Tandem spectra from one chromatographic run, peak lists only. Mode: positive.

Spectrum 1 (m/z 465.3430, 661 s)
| m/z | rel. int. |
|---|---|
| 392.2534 | 100 |
| 308.1963 | 83 |
| 374.2430 | 49 |

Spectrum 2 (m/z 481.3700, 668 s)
| m/z | rel. int. |
|---|---|
| 394.2715 | 100 |
| 393.2797 | 80 |
| 392.2695 | 35 |
| 463.2977 | 21 |
| 421.3190 | 6 |
| 422.3682 | 4 |
| 423.2778 | 4 |
| 462.4002 | 4 |
| 435.4827 | 3 |
| 445.3425 | 3 |
| 349.2784 | 3 |
| 379.2106 | 3 |
| 395.2788 | 3 |
| 472.5595 | 2 |
| 464.3474 | 2 |
| 376.1526 | 2 |
| 351.3394 | 2 |
| 437.4124 | 2 |
| 407.2203 | 2 |
| 438.3394 | 2 |
| 365.1158 | 2 |
| 399.3255 | 2 |
| 307.0044 | 1 |
| 389.3387 | 1 |
| 418.4262 | 1 |
| 419.4820 | 1 |
| 436.4028 | 1 |
| 434.3981 | 1 |
| 405.2927 | 1 |
| 309.3038 | 1 |
| 381.3007 | 1 |
| 293.2590 | 1 |
| 424.1523 | 1 |
| 319.2260 | 1 |
| 210.1644 | 1 |
| 347.2394 | 1 |

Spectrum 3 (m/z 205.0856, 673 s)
| m/z | rel. int. |
|---|---|
| 149.0327 | 100 |
| 163.1653 | 27 |
| 135.1362 | 26 |
| 177.1972 | 23 |
| 187.1100 | 23 |
| 121.0812 | 16 |
| 147.1813 | 13 |
| 109.1371 | 11 |
| 188.2080 | 11 |
| 107.0981 | 11 |
| 164.0038 | 8 |
| 136.0285 | 4 |
| 160.1240 | 3 |
| 202.1374 | 3 |
| 130.0934 | 2 |
| 149.8823 | 2 |
| 101.0743 | 2 |
| 129.1474 | 2 |
| 169.1352 | 2 |
| 137.1552 | 1 |

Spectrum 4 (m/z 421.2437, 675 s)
| m/z | rel. int. |
|---|---|
| 319.2018 | 100 |
| 376.2871 | 36 |
| 337.1829 | 17 |
| 375.2712 | 8 |
| 403.3410 | 4 |
| 320.2150 | 3 |
| 404.2580 | 2 |
| 377.0150 | 2 |
| 235.1870 | 1 |

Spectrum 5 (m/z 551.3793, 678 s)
| m/z | rel. int. |
|---|---|
| 392.2261 | 100 |
| 533.3738 | 42 |
| 160.0864 | 14 |
| 142.0392 | 7 |
| 392.8889 | 5 |
| 534.3330 | 1 |

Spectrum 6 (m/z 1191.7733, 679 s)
| m/z | rel. int. |
|---|---|
| 1174.1843 | 100 |
| 1105.7969 | 25 |
| 970.6074 | 20 |
| 1083.0519 | 19 |
| 845.1117 | 18 |
| 1116.6461 | 18 |
| 1104.8939 | 16 |
| 1170.7148 | 15 |
| 897.9718 | 15 |
| 1165.2034 | 14 |
| 1070.1423 | 13 |
| 990.6453 | 12 |
| 1175.1783 | 10 |
| 860.9589 | 10 |
| 699.3197 | 10 |
| 1146.7192 | 9 |
| 1156.8588 | 9 |
| 1003.5387 | 8 |
| 1115.5341 | 5 |

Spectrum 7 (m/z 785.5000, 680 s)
| m/z | rel. int. |
|---|---|
| 769.2345 | 100 |
| 767.4490 | 94 |
| 768.4678 | 84 |
| 393.2395 | 77 |
| 394.3389 | 76 |
| 725.3185 | 40 |
| 750.5829 | 36 |
| 655.5306 | 30 |
| 727.3873 | 28 |
| 392.3078 | 27 |
| 709.5538 | 25 |
| 367.1982 | 23 |
| 691.5864 | 22 |
| 749.3530 | 22 |
| 684.6904 | 21 |
| 775.9459 | 20 |
| 673.1479 | 19 |
| 497.3107 | 18 |
| 708.3284 | 18 |
| 639.2306 | 18 |
| 375.3527 | 16 |
| 667.5474 | 15 |
| 440.3410 | 14 |
| 623.4568 | 13 |
| 669.8821 | 12 |
| 658.3319 | 12 |
| 575.0737 | 12 |
| 769.8427 | 12 |
| 468.7884 | 11 |
| 685.4359 | 11 |
| 581.5142 | 11 |
| 502.2282 | 11 |
| 755.4626 | 11 |
| 397.2504 | 10 |
| 777.9813 | 10 |
| 722.7606 | 10 |

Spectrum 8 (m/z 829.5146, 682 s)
| m/z | rel. int. |
|---|---|
| 811.6442 | 100 |
| 769.8522 | 80 |
| 741.5541 | 60 |
| 812.5447 | 48 |
| 785.8723 | 37 |
| 783.5416 | 35 |
| 742.8645 | 34 |
| 772.3606 | 29 |
| 794.6281 | 28 |
| 725.7167 | 26 |
| 533.5145 | 23 |
| 797.6370 | 23 |
| 645.4957 | 23 |
| 683.2937 | 21 |
| 635.6938 | 20 |
| 638.5654 | 20 |
| 519.3379 | 19 |
| 644.4648 | 19 |
| 735.5645 | 19 |
| 451.3172 | 19 |
| 771.4811 | 19 |
| 695.4414 | 19 |
| 786.5104 | 18 |
| 745.2295 | 18 |
| 708.4694 | 16 |
| 747.2539 | 16 |
| 371.1328 | 15 |
| 327.2701 | 15 |
| 585.4390 | 14 |
| 757.0316 | 14 |
| 407.4945 | 14 |
| 510.4420 | 14 |
| 497.2179 | 14 |
| 792.3105 | 14 |
| 776.4028 | 13 |
| 619.8308 | 13 |

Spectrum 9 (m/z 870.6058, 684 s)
| m/z | rel. int. |
|---|---|
| 685.6429 | 100 |
| 852.4479 | 84 |
| 853.4406 | 71 |
| 826.5863 | 25 |
| 811.1165 | 23 |
| 802.5299 | 20 |
| 835.5631 | 20 |
| 493.3094 | 20 |
| 856.2275 | 19 |
| 750.4606 | 19 |
| 783.7131 | 19 |
| 536.2596 | 18 |
| 854.3970 | 17 |
| 661.6409 | 17 |
| 839.3451 | 17 |
| 719.9447 | 17 |
| 725.2882 | 17 |
| 682.3381 | 16 |
| 708.7568 | 16 |
| 784.4218 | 15 |
| 828.3057 | 15 |
| 576.0472 | 15 |
| 834.3043 | 14 |
| 813.4733 | 14 |
| 453.3643 | 13 |
| 348.2171 | 13 |
| 265.2711 | 12 |
| 698.4534 | 12 |
| 782.7648 | 11 |
| 788.3534 | 11 |
| 555.3306 | 11 |
| 753.3269 | 11 |
| 243.9549 | 11 |
| 735.7047 | 11 |
| 309.2759 | 11 |
| 786.4185 | 10 |

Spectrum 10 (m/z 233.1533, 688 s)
| m/z | rel. int. |
|---|---|
| 215.1643 | 100 |
| 205.1607 | 24 |
| 191.1598 | 17 |
| 149.1718 | 15 |
| 177.1909 | 14 |
| 163.1338 | 11 |
| 175.1023 | 10 |
| 187.1683 | 9 |
| 135.1411 | 7 |
| 173.1336 | 7 |
| 109.1258 | 6 |
| 123.1645 | 6 |
| 137.1453 | 5 |
| 111.1455 | 5 |
| 189.1808 | 4 |
| 176.1289 | 3 |
| 161.2086 | 2 |
| 151.1810 | 2 |
| 159.2020 | 2 |
| 165.1201 | 1 |
| 147.1253 | 1 |

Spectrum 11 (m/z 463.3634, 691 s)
| m/z | rel. int. |
|---|---|
| 376.2916 | 100 |
| 446.1716 | 55 |
| 445.3722 | 45 |
| 350.3908 | 17 |
| 463.3678 | 14 |
| 349.3075 | 13 |
| 403.2331 | 8 |
| 405.3058 | 8 |
| 454.8853 | 7 |
| 375.3617 | 6 |
| 417.4356 | 5 |
| 361.3619 | 5 |
| 323.3463 | 5 |
| 389.4079 | 5 |
| 348.3982 | 4 |
| 427.4508 | 4 |
| 446.8383 | 4 |
| 428.2666 | 4 |
| 347.1241 | 3 |
| 407.2275 | 3 |
| 363.2161 | 3 |
| 390.3869 | 3 |
| 377.1513 | 2 |
| 370.9591 | 2 |
| 433.4159 | 2 |
| 308.3660 | 2 |
| 128.9968 | 2 |
| 317.2372 | 2 |
| 435.5239 | 2 |
| 420.8773 | 2 |
| 309.3087 | 2 |
| 419.3922 | 2 |
| 385.9832 | 2 |
| 422.2991 | 2 |
| 351.3765 | 2 |
| 303.2159 | 2 |

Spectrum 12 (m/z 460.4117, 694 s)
| m/z | rel. int. |
|---|---|
| 460.4115 | 100 |
| 140.1431 | 13 |
| 348.2864 | 10 |
| 321.2756 | 6 |
| 347.2916 | 2 |

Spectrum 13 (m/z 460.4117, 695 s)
| m/z | rel. int. |
|---|---|
| 348.3150 | 100 |
| 321.2777 | 29 |
| 140.0907 | 9 |
| 347.3327 | 7 |
| 349.1851 | 2 |
| 443.3607 | 2 |
| 442.3521 | 2 |
| 235.2163 | 1 |
| 209.1744 | 1 |

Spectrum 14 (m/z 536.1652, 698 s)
| m/z | rel. int. |
|---|---|
| 299.0611 | 100 |
| 281.0506 | 59 |
| 149.0446 | 49 |
| 415.0357 | 42 |
| 116.1068 | 26 |
| 344.9760 | 21 |
| 167.0551 | 20 |
| 359.0277 | 16 |
| 221.0840 | 11 |
| 223.0630 | 10 |
| 341.0172 | 7 |
| 239.0943 | 6 |
| 225.0426 | 4 |
| 503.1073 | 3 |
| 326.9638 | 3 |
| 355.0698 | 2 |
| 102.1278 | 2 |
| 142.1223 | 2 |
| 297.0826 | 2 |

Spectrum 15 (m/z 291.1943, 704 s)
| m/z | rel. int. |
|---|---|
| 273.2001 | 100 |
| 169.0873 | 36 |
| 207.1523 | 28 |
| 151.0512 | 20 |
| 274.2300 | 19 |
| 235.1812 | 19 |
| 190.0797 | 19 |
| 149.0520 | 14 |
| 245.2252 | 11 |
| 234.1639 | 10 |
| 233.1677 | 10 |
| 175.1727 | 9 |
| 231.1123 | 9 |
| 255.2322 | 8 |
| 163.1042 | 8 |
| 135.0823 | 8 |
| 249.2075 | 8 |
| 179.0583 | 7 |
| 206.1318 | 7 |
| 263.2859 | 6 |
| 221.1862 | 6 |
| 203.2000 | 6 |
| 272.3216 | 6 |
| 219.1937 | 5 |
| 191.0991 | 5 |
| 123.0594 | 5 |
| 153.0600 | 5 |
| 217.1804 | 4 |
| 205.1749 | 4 |
| 141.1511 | 4 |
| 180.1165 | 3 |
| 137.1091 | 3 |
| 247.2139 | 3 |
| 165.0849 | 3 |
| 192.2234 | 2 |
| 133.1239 | 2 |

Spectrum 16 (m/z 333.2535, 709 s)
| m/z | rel. int. |
|---|---|
| 315.2300 | 100 |
| 287.2661 | 26 |
| 316.1138 | 16 |
| 211.1917 | 14 |
| 277.2109 | 13 |
| 250.2180 | 12 |
| 297.2934 | 9 |
| 305.2281 | 9 |
| 273.2964 | 9 |
| 275.2417 | 9 |
| 291.2645 | 7 |
| 149.0935 | 7 |
| 249.1599 | 6 |
| 123.1603 | 5 |
| 289.2220 | 5 |
| 247.2048 | 5 |
| 276.3291 | 5 |
| 163.1443 | 4 |
| 245.2396 | 4 |
| 219.2125 | 4 |
| 217.2152 | 4 |
| 241.1594 | 4 |
| 263.2683 | 3 |
| 257.2432 | 3 |
| 205.2494 | 3 |
| 161.1428 | 3 |
| 183.1789 | 3 |
| 135.1467 | 3 |
| 165.2092 | 2 |
| 301.2282 | 2 |
| 179.1390 | 2 |
| 151.1163 | 2 |
| 243.2748 | 2 |
| 195.1424 | 2 |
| 209.1990 | 2 |
| 191.1779 | 2 |

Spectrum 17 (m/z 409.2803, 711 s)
| m/z | rel. int. |
|---|---|
| 391.2706 | 100 |
| 392.2155 | 31 |
| 349.2273 | 21 |
| 351.2050 | 10 |
| 363.3048 | 9 |
| 373.3326 | 9 |
| 283.1595 | 8 |
| 365.3799 | 8 |
| 287.1177 | 7 |
| 321.2767 | 6 |
| 123.0573 | 6 |
| 293.0449 | 5 |
| 259.2218 | 5 |
| 390.2181 | 5 |
| 325.2387 | 4 |
| 307.2291 | 4 |
| 267.2448 | 4 |
| 177.1579 | 4 |
| 367.3273 | 4 |
| 245.1766 | 4 |
| 381.3631 | 3 |
| 255.2768 | 3 |
| 215.1850 | 3 |
| 352.3668 | 3 |
| 366.0779 | 3 |
| 187.1331 | 3 |
| 289.1785 | 3 |
| 341.3046 | 3 |
| 295.1769 | 3 |
| 133.1395 | 3 |
| 135.0424 | 3 |
| 319.3152 | 3 |
| 322.3347 | 3 |
| 335.2098 | 2 |
| 149.0600 | 2 |
| 269.2543 | 2 |

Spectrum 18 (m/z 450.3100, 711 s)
| m/z | rel. int. |
|---|---|
| 392.2533 | 100 |
| 377.2614 | 43 |
| 308.1964 | 28 |
| 374.2433 | 25 |
| 376.2580 | 12 |
| 191.1074 | 8 |
| 405.2891 | 5 |
| 171.9848 | 5 |
| 123.1165 | 5 |
| 240.3038 | 4 |
| 182.7959 | 4 |

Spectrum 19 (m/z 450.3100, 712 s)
| m/z | rel. int. |
|---|---|
| 392.2477 | 100 |
| 432.2552 | 45 |
| 377.2942 | 20 |
| 433.3369 | 15 |
| 408.3926 | 9 |
| 391.3149 | 8 |
| 390.2858 | 7 |
| 415.2044 | 7 |
| 376.4023 | 7 |
| 414.3193 | 7 |
| 418.3209 | 6 |
| 409.2581 | 5 |
| 348.2939 | 5 |
| 365.1873 | 5 |
| 404.2681 | 4 |
| 406.1285 | 4 |
| 349.3704 | 4 |
| 320.1571 | 4 |
| 283.1062 | 3 |
| 375.2432 | 3 |
| 422.2925 | 3 |
| 403.3539 | 2 |
| 337.3029 | 2 |
| 394.1715 | 2 |
| 311.1481 | 2 |
| 438.0154 | 2 |
| 405.3820 | 2 |
| 368.1167 | 2 |
| 281.9190 | 2 |
| 393.2633 | 2 |
| 387.1028 | 2 |
| 312.0986 | 2 |
| 388.3136 | 2 |
| 191.1780 | 2 |
| 370.6849 | 2 |
| 333.3561 | 2 |

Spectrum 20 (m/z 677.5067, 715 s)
| m/z | rel. int. |
|---|---|
| 538.4350 | 100 |
| 565.4436 | 51 |
| 645.5777 | 20 |
| 643.5983 | 20 |
| 474.4505 | 19 |
| 630.5540 | 17 |
| 572.5400 | 16 |
| 556.5928 | 8 |
| 426.3492 | 6 |
| 539.3812 | 5 |
| 140.0778 | 4 |
| 473.5097 | 4 |
| 566.2284 | 4 |
| 659.4659 | 3 |
| 564.5237 | 3 |
| 475.4578 | 3 |
| 587.6042 | 3 |
| 518.4312 | 3 |
| 660.3760 | 2 |
| 362.2759 | 2 |
| 357.2471 | 2 |
| 529.5342 | 2 |
| 516.4784 | 2 |
| 433.3799 | 2 |
| 531.4839 | 2 |
| 601.5443 | 2 |
| 573.5150 | 2 |
| 460.4885 | 2 |
| 602.5267 | 2 |
| 343.3043 | 1 |
| 445.4828 | 1 |
| 646.6037 | 1 |
| 614.5613 | 1 |
| 434.4629 | 1 |
| 633.0305 | 1 |
| 590.4525 | 1 |

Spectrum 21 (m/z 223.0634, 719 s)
| m/z | rel. int. |
|---|---|
| 207.0227 | 100 |
| 205.1649 | 62 |
| 177.0902 | 15 |
| 167.1187 | 12 |
| 165.1963 | 11 |
| 163.1574 | 9 |
| 139.0862 | 8 |
| 149.0683 | 8 |
| 129.1571 | 7 |
| 147.0920 | 7 |
| 153.1089 | 7 |
| 95.0374 | 6 |
| 181.0799 | 6 |
| 209.0552 | 5 |
| 207.8667 | 5 |
| 187.1189 | 5 |
| 137.1497 | 5 |
| 145.1081 | 4 |
| 135.1587 | 4 |
| 151.1492 | 4 |
| 179.1064 | 4 |
| 109.1443 | 3 |
| 140.1705 | 3 |
| 121.0797 | 3 |
| 180.1094 | 3 |
| 125.1575 | 2 |
| 127.1091 | 2 |
| 206.0075 | 2 |
| 177.9921 | 2 |
| 164.0741 | 2 |
| 98.0864 | 1 |
| 182.2118 | 1 |
| 106.9497 | 1 |
| 152.0712 | 1 |
| 161.1533 | 1 |

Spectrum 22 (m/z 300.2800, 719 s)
| m/z | rel. int. |
|---|---|
| 140.1431 | 100 |
| 300.2763 | 48 |
| 263.7328 | 32 |
| 123.1167 | 3 |
| 291.7639 | 1 |

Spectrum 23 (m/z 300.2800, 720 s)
| m/z | rel. int. |
|---|---|
| 140.0708 | 100 |
| 264.2980 | 18 |
| 282.1711 | 17 |
| 291.7754 | 17 |
| 283.2034 | 15 |
| 141.1299 | 10 |
| 244.0838 | 7 |
| 268.2903 | 4 |
| 254.2514 | 3 |
| 202.2281 | 3 |
| 240.1465 | 2 |
| 199.1096 | 2 |
| 237.1989 | 1 |
| 265.7693 | 1 |
| 284.1898 | 1 |
| 222.2656 | 1 |
| 264.9716 | 1 |
| 258.1727 | 1 |

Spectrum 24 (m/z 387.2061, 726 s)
| m/z | rel. int. |
|---|---|
| 331.0827 | 100 |
| 369.2080 | 87 |
| 370.2734 | 24 |
| 351.2849 | 21 |
| 327.3030 | 14 |
| 341.2399 | 11 |
| 105.0803 | 10 |
| 329.0555 | 8 |
| 359.3397 | 8 |
| 352.3073 | 8 |
| 355.3025 | 8 |
| 229.0352 | 8 |
| 245.2128 | 7 |
| 343.1976 | 7 |
| 285.1631 | 7 |
| 345.1619 | 6 |
| 281.1911 | 5 |
| 254.9901 | 5 |
| 191.1410 | 5 |
| 314.1399 | 4 |
| 311.2346 | 4 |
| 233.1888 | 4 |
| 265.1873 | 4 |
| 357.6653 | 4 |
| 286.2717 | 4 |
| 193.1836 | 4 |
| 214.0758 | 4 |
| 195.2198 | 4 |
| 207.0882 | 4 |
| 303.0775 | 3 |
| 127.0435 | 3 |
| 267.2448 | 3 |
| 167.1109 | 3 |
| 378.2043 | 3 |
| 238.8073 | 3 |
| 287.2253 | 3 |

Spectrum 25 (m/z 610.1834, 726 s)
| m/z | rel. int. |
|---|---|
| 355.0694 | 100 |
| 285.0089 | 30 |
| 221.0839 | 25 |
| 299.0611 | 23 |
| 149.0445 | 15 |
| 239.0945 | 15 |
| 281.0504 | 12 |
| 400.9842 | 10 |
| 415.0356 | 9 |
| 418.9944 | 9 |
| 167.0552 | 5 |
| 344.9759 | 5 |
| 225.0431 | 3 |
| 373.0794 | 2 |
| 266.9977 | 1 |
| 489.0550 | 1 |
| 268.9754 | 1 |

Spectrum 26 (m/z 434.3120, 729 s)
| m/z | rel. int. |
|---|---|
| 102.1201 | 100 |
| 416.3295 | 73 |
| 417.2914 | 43 |
| 376.3015 | 31 |
| 399.3813 | 12 |
| 415.6916 | 11 |
| 374.1873 | 10 |
| 322.9843 | 10 |
| 388.2400 | 9 |
| 377.2912 | 9 |
| 335.2921 | 8 |
| 393.2252 | 7 |
| 322.1785 | 7 |
| 350.2304 | 6 |
| 357.3148 | 6 |
| 392.1454 | 6 |
| 333.3735 | 6 |
| 292.2740 | 5 |
| 389.3037 | 5 |
| 299.2715 | 5 |
| 390.3900 | 5 |
| 404.4034 | 4 |
| 398.4809 | 4 |
| 334.3354 | 4 |
| 320.2500 | 4 |
| 362.3690 | 4 |
| 314.3922 | 4 |
| 317.1277 | 4 |
| 266.1148 | 3 |
| 372.2893 | 3 |
| 425.7003 | 3 |
| 301.0919 | 3 |
| 346.3105 | 3 |
| 343.4157 | 3 |
| 338.2809 | 3 |
| 406.4520 | 3 |

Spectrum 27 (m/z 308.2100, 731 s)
| m/z | rel. int. |
|---|---|
| 207.1122 | 100 |
| 224.1387 | 54 |
| 156.0437 | 16 |
| 152.0570 | 7 |
| 102.0910 | 7 |
| 291.1695 | 6 |
| 149.0588 | 6 |
| 290.2018 | 5 |
| 106.8908 | 5 |
| 202.1574 | 5 |
| 109.1006 | 5 |
| 268.9796 | 4 |
| 290.2499 | 4 |
| 190.2321 | 4 |
| 93.0692 | 4 |
| 175.7989 | 3 |

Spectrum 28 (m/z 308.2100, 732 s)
| m/z | rel. int. |
|---|---|
| 207.0357 | 100 |
| 290.2487 | 75 |
| 291.1300 | 60 |
| 224.0669 | 40 |
| 251.2032 | 20 |
| 248.2318 | 19 |
| 280.2136 | 17 |
| 120.0513 | 11 |
| 236.1769 | 10 |
| 178.0812 | 9 |
| 225.2148 | 8 |
| 227.0182 | 8 |
| 272.2673 | 8 |
| 150.1694 | 7 |
| 188.2094 | 6 |
| 179.2175 | 6 |
| 249.1430 | 6 |
| 238.2934 | 6 |
| 276.1705 | 6 |
| 168.1585 | 6 |
| 134.1650 | 5 |
| 152.0891 | 5 |
| 109.0699 | 5 |
| 293.3299 | 5 |
| 292.0640 | 5 |
| 123.1448 | 5 |
| 185.0210 | 5 |
| 166.1289 | 4 |
| 266.3002 | 4 |
| 179.9454 | 4 |
| 151.0353 | 4 |
| 252.1077 | 4 |
| 250.1515 | 4 |
| 164.1298 | 4 |
| 182.1772 | 4 |
| 219.1966 | 4 |

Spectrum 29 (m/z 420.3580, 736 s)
| m/z | rel. int. |
|---|---|
| 402.3250 | 100 |
| 403.3064 | 52 |
| 362.2676 | 9 |
| 333.3349 | 9 |
| 343.1303 | 9 |
| 309.2217 | 9 |
| 321.2828 | 9 |
| 360.1917 | 8 |
| 335.3111 | 8 |
| 361.2701 | 7 |
| 385.2507 | 7 |
| 384.4709 | 7 |
| 390.4003 | 7 |
| 294.3315 | 7 |
| 376.8904 | 6 |
| 357.3344 | 6 |
| 276.3114 | 6 |
| 308.3040 | 6 |
| 336.3000 | 6 |
| 356.2852 | 6 |
| 405.4497 | 6 |
| 318.3012 | 5 |
| 291.2289 | 5 |
| 334.3908 | 5 |
| 378.4334 | 5 |
| 345.2678 | 5 |
| 375.3346 | 4 |
| 281.2111 | 4 |
| 374.2864 | 4 |
| 292.3371 | 4 |
| 226.2436 | 4 |
| 262.8951 | 4 |
| 342.4198 | 4 |
| 338.2643 | 3 |
| 293.2553 | 3 |
| 322.2273 | 3 |

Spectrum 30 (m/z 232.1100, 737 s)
| m/z | rel. int. |
|---|---|
| 158.1180 | 100 |
| 215.1847 | 80 |
| 162.1511 | 26 |
| 190.1443 | 24 |
| 147.1523 | 23 |
| 172.7849 | 22 |
| 188.1336 | 20 |
| 161.1927 | 17 |
| 217.2414 | 16 |
| 203.2105 | 11 |
| 216.2716 | 9 |
| 160.1795 | 8 |
| 144.1825 | 6 |
| 190.9717 | 5 |
| 114.0895 | 5 |
| 149.1577 | 5 |
| 163.1146 | 5 |
| 140.1130 | 3 |
| 96.0975 | 2 |

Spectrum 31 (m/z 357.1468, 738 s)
| m/z | rel. int. |
|---|---|
| 339.2479 | 100 |
| 297.2664 | 29 |
| 340.2666 | 24 |
| 301.2397 | 24 |
| 254.9558 | 23 |
| 311.2659 | 22 |
| 245.2410 | 13 |
| 321.2870 | 11 |
| 283.2363 | 11 |
| 313.0103 | 10 |
| 219.1513 | 8 |
| 315.2610 | 8 |
| 140.1583 | 7 |
| 324.1064 | 7 |
| 325.3117 | 6 |
| 237.1456 | 6 |
| 235.2556 | 6 |
| 233.2594 | 5 |
| 181.0717 | 5 |
| 209.1126 | 5 |
| 228.2278 | 5 |
| 225.1488 | 5 |
| 298.2617 | 5 |
| 252.9580 | 5 |
| 197.1988 | 5 |
| 199.1256 | 4 |
| 263.3133 | 4 |
| 184.0253 | 4 |
| 273.2132 | 4 |
| 104.0600 | 4 |
| 207.0847 | 4 |
| 179.1442 | 4 |
| 341.0450 | 4 |
| 239.1871 | 4 |
| 155.1466 | 4 |
| 114.9716 | 4 |

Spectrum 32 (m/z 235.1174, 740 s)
| m/z | rel. int. |
|---|---|
| 217.1849 | 100 |
| 179.1021 | 67 |
| 177.2135 | 18 |
| 193.1103 | 17 |
| 151.0852 | 15 |
| 135.1642 | 15 |
| 149.1725 | 14 |
| 113.1213 | 11 |
| 123.1402 | 11 |
| 165.1512 | 10 |
| 118.0954 | 10 |
| 218.0633 | 10 |
| 153.1120 | 7 |
| 191.2463 | 3 |
| 167.1126 | 3 |
| 179.8206 | 3 |
| 137.1514 | 3 |
| 117.1388 | 2 |
| 133.1362 | 2 |
| 97.1309 | 2 |
| 207.2173 | 2 |
| 159.1429 | 2 |
| 105.0070 | 1 |
| 83.0648 | 1 |
| 199.2378 | 1 |

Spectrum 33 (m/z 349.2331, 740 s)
| m/z | rel. int. |
|---|---|
| 331.3279 | 100 |
| 149.0577 | 21 |
| 313.2627 | 18 |
| 332.1930 | 15 |
| 233.1232 | 13 |
| 247.0635 | 13 |
| 293.1577 | 12 |
| 289.2390 | 11 |
| 307.3102 | 10 |
| 251.1740 | 9 |
| 303.3658 | 9 |
| 229.1857 | 8 |
| 292.3004 | 6 |
| 285.2954 | 5 |
| 321.2976 | 5 |
| 314.2361 | 4 |
| 249.2016 | 4 |
| 180.1972 | 4 |
| 291.1652 | 4 |
| 332.9868 | 4 |
| 263.1502 | 4 |
| 235.1063 | 4 |
| 261.1768 | 4 |
| 177.1380 | 4 |
| 181.1330 | 3 |
| 178.9829 | 3 |
| 317.0178 | 3 |
| 277.2851 | 3 |
| 221.0601 | 3 |
| 325.9110 | 3 |
| 203.2408 | 3 |
| 265.1814 | 3 |
| 123.1200 | 3 |
| 193.2415 | 3 |
| 326.7899 | 3 |
| 243.2283 | 2 |

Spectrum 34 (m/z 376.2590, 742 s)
| m/z | rel. int. |
|---|---|
| 358.2579 | 100 |
| 293.2114 | 94 |
| 302.1864 | 39 |
| 359.2770 | 29 |
| 209.0305 | 24 |
| 357.3656 | 9 |
| 230.7419 | 7 |
| 294.0781 | 7 |
| 316.1394 | 7 |
| 339.8218 | 6 |
| 317.2777 | 5 |
| 341.2591 | 5 |

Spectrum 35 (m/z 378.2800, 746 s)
| m/z | rel. int. |
|---|---|
| 360.2358 | 100 |
| 378.2793 | 76 |
| 361.3002 | 54 |
| 88.1090 | 24 |
| 266.1564 | 23 |
| 343.1719 | 14 |
| 319.1383 | 13 |
| 248.2115 | 12 |
| 318.1811 | 12 |
| 277.0942 | 10 |
| 100.1056 | 10 |
| 342.2683 | 10 |
| 149.0829 | 9 |
| 304.2258 | 8 |
| 292.2246 | 8 |
| 333.2784 | 7 |
| 350.3662 | 7 |
| 294.3146 | 6 |
| 321.2275 | 5 |
| 99.0638 | 5 |
| 290.3345 | 5 |
| 332.1907 | 5 |
| 194.1980 | 5 |
| 256.1218 | 5 |
| 334.2513 | 5 |
| 322.0536 | 4 |
| 303.2202 | 4 |
| 186.1101 | 4 |
| 123.0796 | 4 |
| 205.0812 | 4 |
| 351.4325 | 4 |
| 97.0735 | 4 |
| 315.2638 | 4 |
| 346.1380 | 4 |
| 276.1943 | 4 |
| 252.1496 | 4 |

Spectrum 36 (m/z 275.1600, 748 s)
| m/z | rel. int. |
|---|---|
| 257.0938 | 100 |
| 229.1239 | 36 |
| 219.0482 | 30 |
| 233.1440 | 24 |
| 258.0976 | 23 |
| 247.2203 | 20 |
| 215.2150 | 14 |
| 153.0248 | 12 |
| 201.0828 | 11 |
| 217.1256 | 10 |
| 135.1526 | 10 |
| 205.1497 | 9 |
| 189.1069 | 9 |
| 107.1173 | 9 |
| 149.1031 | 7 |
| 239.2804 | 7 |
| 187.0092 | 7 |
| 163.0975 | 6 |
| 191.0982 | 6 |
| 177.1958 | 5 |
| 231.2776 | 5 |
| 202.9997 | 4 |
| 81.1014 | 3 |
| 89.0975 | 3 |
| 105.0752 | 3 |
| 111.1142 | 3 |
| 165.1495 | 3 |
| 179.0372 | 3 |
| 159.0937 | 2 |
| 169.0294 | 2 |
| 95.0508 | 2 |
| 175.1035 | 2 |
| 173.1828 | 2 |
| 240.2576 | 2 |
| 215.9952 | 2 |
| 125.0704 | 2 |

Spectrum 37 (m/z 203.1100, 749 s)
| m/z | rel. int. |
|---|---|
| 203.1064 | 100 |
| 161.0959 | 21 |
| 175.1115 | 7 |
| 175.0754 | 1 |
| 128.9534 | 1 |
| 135.0803 | 1 |
| 147.0803 | 1 |
| 133.1011 | 1 |
| 147.1165 | 1 |
| 133.0648 | 1 |
| 161.9677 | 1 |

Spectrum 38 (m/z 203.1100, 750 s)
| m/z | rel. int. |
|---|---|
| 161.0672 | 100 |
| 175.1294 | 58 |
| 142.9869 | 47 |
| 185.1325 | 37 |
| 133.0879 | 14 |
| 185.9725 | 8 |
| 162.0200 | 7 |
| 147.0735 | 3 |
| 193.1364 | 3 |
| 159.1752 | 2 |
| 135.1339 | 2 |
| 175.8063 | 2 |
| 145.0465 | 2 |
| 128.0210 | 2 |
| 109.1339 | 1 |

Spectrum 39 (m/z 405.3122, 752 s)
| m/z | rel. int. |
|---|---|
| 170.1242 | 100 |
| 387.3061 | 41 |
| 169.1423 | 24 |
| 388.3547 | 15 |
| 304.2159 | 10 |
| 347.3667 | 7 |
| 155.0858 | 5 |
| 349.2574 | 5 |
| 330.3397 | 5 |
| 361.1890 | 5 |
| 363.2546 | 4 |
| 171.0555 | 4 |
| 345.2939 | 4 |
| 369.3038 | 4 |
| 359.2958 | 4 |
| 321.1626 | 4 |
| 279.2506 | 4 |
| 332.3615 | 4 |
| 331.3647 | 3 |
| 153.1512 | 3 |
| 261.2671 | 3 |
| 370.3289 | 3 |
| 149.0673 | 2 |
| 306.2114 | 2 |
| 396.3508 | 2 |
| 138.0516 | 2 |
| 289.2525 | 2 |
| 307.1668 | 2 |
| 219.1465 | 2 |
| 251.2007 | 2 |
| 163.1309 | 2 |
| 348.3317 | 2 |
| 377.3279 | 2 |
| 324.2716 | 2 |
| 275.3043 | 2 |
| 255.2323 | 1 |

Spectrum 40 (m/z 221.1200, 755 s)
| m/z | rel. int. |
|---|---|
| 221.1169 | 100 |
| 165.0544 | 27 |
| 179.1065 | 15 |
| 203.1064 | 3 |
| 193.1222 | 2 |
| 149.0595 | 1 |
| 118.9835 | 1 |
| 137.0596 | 1 |
| 137.0820 | 1 |
| 175.1116 | 1 |
| 99.0440 | 1 |
| 161.0304 | 1 |
| 161.0960 | 1 |

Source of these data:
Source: Homo sapiens
Mass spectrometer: LTQ Orbitrap Velos
Study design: Primary human airway epithelial cells were infected with icMERS-CoV or mock-infected and collected over a time course (0 to 48 h) for lipidomics. The design allows comparison of infected versus mock cells at matched time points.
This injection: time: 0 h; method: lipidomics, positive mode, LTQ Orbitrap Velos, HSS T3 column; extract: MPLEx chloroform/methanol, organic phase; material: primary human airway epithelial cells; treatment: icMERS-CoV infection
Data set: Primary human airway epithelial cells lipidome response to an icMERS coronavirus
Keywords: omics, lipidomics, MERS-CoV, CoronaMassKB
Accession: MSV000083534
